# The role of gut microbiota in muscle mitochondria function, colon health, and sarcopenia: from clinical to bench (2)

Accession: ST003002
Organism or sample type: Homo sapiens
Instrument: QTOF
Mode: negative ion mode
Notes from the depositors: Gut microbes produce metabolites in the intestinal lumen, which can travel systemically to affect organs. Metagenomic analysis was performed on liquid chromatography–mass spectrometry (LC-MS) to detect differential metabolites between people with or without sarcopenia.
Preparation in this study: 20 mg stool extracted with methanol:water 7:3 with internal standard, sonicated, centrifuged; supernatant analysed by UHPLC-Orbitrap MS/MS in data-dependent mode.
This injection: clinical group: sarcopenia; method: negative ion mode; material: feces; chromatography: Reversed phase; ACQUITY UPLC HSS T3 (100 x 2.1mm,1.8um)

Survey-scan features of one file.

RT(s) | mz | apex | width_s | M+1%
278 | 428.190 | 3.9e2 | 2 | -
278 | 245.139 | 3.9e2 | 4 | -
278 | 590.043 | 3.6e2 | 2 | -
278 | 528.085 | 3.3e2 | 2 | -
278 | 654.953 | 3.3e2 | 6 | -
278 | 1036.990 | 2.3e2 | 4 | -
279 | 445.189 | 1.1e3 | 3 | -
279 | 621.327 | 1.1e3 | 4 | 41
279 | 392.080 | 8.0e2 | 2 | -
279 | 455.075 | 5.9e2 | 3 | -
279 | 573.225 | 3.7e2 | 2 | -
279 | 359.170 | 1.3e3 | 3 | -
279 | 603.273 | 1.2e3 | 3 | 37
279 | 666.267 | 9.8e2 | 4 | 39
279 | 636.221 | 6.5e2 | 4 | -
279 | 158.847 | 4.9e2 | 152 | -
279 | 639.248 | 4.0e2 | 2 | -
279 | 201.113 | 3.7e2 | 13 | -
280 | 370.075 | 8.7e2 | 3 | -
280 | 416.080 | 7.2e2 | 3 | -
280 | 526.079 | 7.2e2 | 2 | -
280 | 132.046 | 5.5e2 | 3 | -
280 | 442.095 | 4.1e2 | 2 | -
280 | 174.056 | 1.2e3 | 2 | -
280 | 128.051 | 1.1e3 | 2 | -
280 | 146.062 | 6.2e2 | 2 | -
280 | 375.201 | 5.2e2 | 5 | -
280 | 267.160 | 4.6e2 | 2 | -
281 | 629.182 | 1.4e3 | 3 | -
281 | 389.123 | 1.4e3 | 3 | -
281 | 249.978 | 6.3e2 | 30 | -
281 | 981.016 | 3.3e2 | 18 | -
281 | 565.176 | 1.5e3 | 6 | -
281 | 627.167 | 6.3e2 | 6 | -
281 | 297.097 | 6.3e2 | 2 | -
281 | 687.269 | 4.6e2 | 7 | -
281 | 711.264 | 4.6e2 | 6 | -
281 | 514.891 | 2.9e2 | 2 | -
282 | 547.327 | 1.2e3 | 5 | 35
282 | 676.293 | 6.7e2 | 7 | -
282 | 627.293 | 1.8e3 | 6 | 35
282 | 981.239 | 1.2e3 | 2 | 49
282 | 607.312 | 5.8e2 | 8 | -
282 | 590.040 | 4.9e2 | 3 | -
282 | 1080.425 | 4.8e2 | 3 | -
282 | 604.107 | 4.7e2 | 2 | -
282 | 697.207 | 4.6e2 | 3 | -
282 | 625.278 | 4.4e2 | 6 | -
282 | 357.191 | 3.6e2 | 3 | -
283 | 652.296 | 1.3e3 | 6 | 38
283 | 625.322 | 1.0e3 | 5 | 35
283 | 420.095 | 8.3e2 | 3 | -
283 | 692.261 | 4.9e2 | 8 | -
283 | 613.299 | 4.5e2 | 6 | -
283 | 623.341 | 4.3e2 | 4 | -
284 | 283.118 | 1.1e3 | 5 | -
284 | 629.296 | 7.8e2 | 6 | 42
284 | 515.128 | 4.9e2 | 2 | -
284 | 452.134 | 4.9e2 | 2 | -
284 | 661.286 | 4.4e2 | 2 | -
284 | 406.207 | 3.8e2 | 4 | -
284 | 481.090 | 3.7e2 | 2 | -
284 | 549.341 | 3.4e2 | 2 | -
284 | 454.149 | 3.3e2 | 2 | -
284 | 545.122 | 1.7e3 | 3 | 25
284 | 155.107 | 1.3e3 | 4 | -
284 | 257.129 | 1.0e3 | 3 | -
284 | 691.296 | 8.8e2 | 5 | -
284 | 602.062 | 6.6e2 | 4 | -
284 | 476.101 | 5.8e2 | 6 | -
284 | 556.057 | 3.9e2 | 3 | -
284 | 677.295 | 3.6e2 | 5 | -
285 | 380.145 | 5.9e2 | 4 | -
285 | 461.190 | 3.8e2 | 2 | -
285 | 445.189 | 5.3e2 | 3 | -
285 | 333.144 | 3.7e2 | 3 | -
286 | 484.208 | 5.0e2 | 3 | -
286 | 649.274 | 3.6e2 | 7 | -
286 | 619.312 | 3.1e2 | 4 | -
286 | 189.956 | 3.7e2 | 17 | -
287 | 339.108 | 5.9e2 | 3 | -
287 | 487.196 | 1.3e3 | 4 | 29
287 | 622.242 | 6.5e2 | 5 | -
288 | 629.213 | 7.6e2 | 5 | -
288 | 355.142 | 6.5e2 | 4 | -
288 | 600.197 | 4.1e2 | 5 | -
288 | 291.171 | 3.4e2 | 2 | -
288 | 617.250 | 3.3e2 | 2 | -
289 | 259.181 | 9.7e2 | 4 | -
289 | 545.201 | 8.8e2 | 3 | -
289 | 416.150 | 7.7e2 | 4 | -
289 | 384.177 | 4.7e2 | 3 | -
289 | 683.228 | 4.6e2 | 2 | -
289 | 213.113 | 3.9e2 | 22 | -
289 | 321.177 | 3.5e2 | 2 | -
289 | 165.913 | 2.8e2 | 3 | -
289 | 357.156 | 4.9e2 | 6 | -
289 | 500.240 | 4.7e2 | 4 | -
289 | 307.165 | 3.5e2 | 3 | -
290 | 621.327 | 8.1e2 | 6 | 40
290 | 639.249 | 6.8e2 | 2 | -
290 | 323.113 | 4.9e2 | 3 | -
290 | 468.211 | 6.1e2 | 6 | -
290 | 317.197 | 5.3e2 | 2 | -
291 | 443.255 | 9.5e2 | 3 | -
291 | 470.228 | 5.9e2 | 5 | -
291 | 470.274 | 5.3e2 | 2 | -
291 | 363.144 | 1.0e3 | 4 | -
291 | 113.097 | 6.7e2 | 39 | -
291 | 445.189 | 3.6e2 | 4 | -
291 | 268.954 | 2.8e2 | 3 | -
292 | 387.184 | 1.3e3 | 4 | -
292 | 518.111 | 5.5e2 | 8 | -
292 | 201.025 | 3.6e2 | 14 | -
292 | 349.084 | 3.4e2 | 3 | -
292 | 595.177 | 6.4e2 | 5 | -
292 | 355.175 | 4.7e2 | 7 | -
293 | 699.224 | 1.8e3 | 3 | 33
293 | 686.235 | 4.9e2 | 4 | -
293 | 401.183 | 3.5e2 | 2 | -
293 | 561.188 | 3.0e2 | 2 | -
293 | 376.103 | 1.1e3 | 5 | -
293 | 377.123 | 1.1e3 | 5 | -
293 | 313.108 | 8.2e2 | 4 | -
293 | 289.192 | 4.4e2 | 2 | -
293 | 217.850 | 4.2e2 | 31 | -
293 | 215.129 | 3.4e2 | 9 | -
294 | 438.118 | 5.1e2 | 2 | -
294 | 486.222 | 4.4e2 | 6 | -
294 | 211.000 | 3.0e2 | 9 | -
294 | 606.163 | 5.4e2 | 3 | -
294 | 589.147 | 3.1e2 | 2 | -
294 | 484.207 | 2.9e2 | 6 | -
295 | 139.113 | 1.4e3 | 3 | -
295 | 482.057 | 7.0e2 | 3 | -
295 | 325.978 | 5.4e2 | 3 | -
295 | 344.059 | 5.0e2 | 3 | -
295 | 580.159 | 4.8e2 | 2 | -
295 | 363.946 | 4.3e2 | 3 | -
295 | 517.163 | 4.2e2 | 2 | -
295 | 223.095 | 3.3e2 | 2 | -
295 | 533.221 | 3.0e2 | 6 | -
295 | 297.134 | 1.5e3 | 3 | -
295 | 416.080 | 1.4e3 | 6 | 30
295 | 551.157 | 5.8e2 | 3 | -
296 | 287.176 | 3.6e2 | 2 | -
296 | 255.150 | 5.2e2 | 3 | -
296 | 224.826 | 4.6e2 | 24 | -
296 | 553.111 | 4.1e2 | 4 | -
296 | 532.128 | 3.4e2 | 2 | -
296 | 605.292 | 3.1e2 | 4 | -
297 | 551.096 | 5.2e2 | 3 | -
297 | 127.871 | 3.6e2 | 11 | -
297 | 194.956 | 2.4e2 | 4 | -
297 | 138.019 | 1.2e3 | 14 | -
297 | 565.177 | 2.1e2 | 5 | -
298 | 608.965 | 5.5e2 | 2 | -
298 | 484.101 | 3.7e2 | 2 | -
298 | 482.103 | 7.3e2 | 3 | -
298 | 560.118 | 3.8e2 | 2 | -
298 | 165.913 | 2.5e2 | 3 | -
299 | 195.933 | 5.8e2 | 35 | -
299 | 220.846 | 4.7e2 | 34 | -
299 | 549.181 | 4.1e2 | 2 | -
299 | 246.075 | 3.4e2 | 13 | -
299 | 625.320 | 3.2e2 | 11 | -
299 | 1036.992 | 3.1e2 | 29 | -
299 | 210.949 | 2.8e2 | 6 | -
299 | 513.206 | 1.3e3 | 3 | -
299 | 319.190 | 4.1e2 | 3 | -
300 | 413.198 | 6.7e2 | 3 | -
300 | 568.293 | 6.0e2 | 3 | -
300 | 565.321 | 3.6e2 | 7 | -
300 | 201.889 | 3.5e2 | 12 | -
300 | 223.840 | 7.4e2 | 34 | -
300 | 217.091 | 6.6e2 | 4 | -
300 | 650.274 | 4.7e2 | 4 | -
300 | 285.041 | 4.0e2 | 3 | -
300 | 359.207 | 3.9e2 | 7 | -
300 | 232.059 | 3.7e2 | 22 | -
300 | 215.129 | 3.2e2 | 5 | -
301 | 203.832 | 5.6e2 | 34 | -
301 | 143.865 | 1.2e3 | 28 | -
301 | 576.060 | 9.3e2 | 5 | -
301 | 243.898 | 5.7e2 | 33 | -
301 | 517.222 | 4.0e2 | 7 | -
302 | 443.256 | 6.7e2 | 3 | -
302 | 183.102 | 4.5e2 | 2 | -
302 | 273.170 | 5.3e2 | 8 | -
302 | 349.201 | 4.7e2 | 2 | -
302 | 257.139 | 4.5e2 | 5 | -
302 | 245.895 | 3.0e2 | 7 | -
303 | 462.121 | 1.2e3 | 3 | -
303 | 473.217 | 9.8e2 | 3 | -
303 | 652.954 | 6.2e2 | 2 | -
303 | 553.111 | 6.2e2 | 4 | -
303 | 650.957 | 6.0e2 | 2 | -
303 | 443.174 | 4.7e2 | 2 | -
303 | 588.084 | 4.4e2 | 2 | -
303 | 501.214 | 4.3e2 | 2 | -
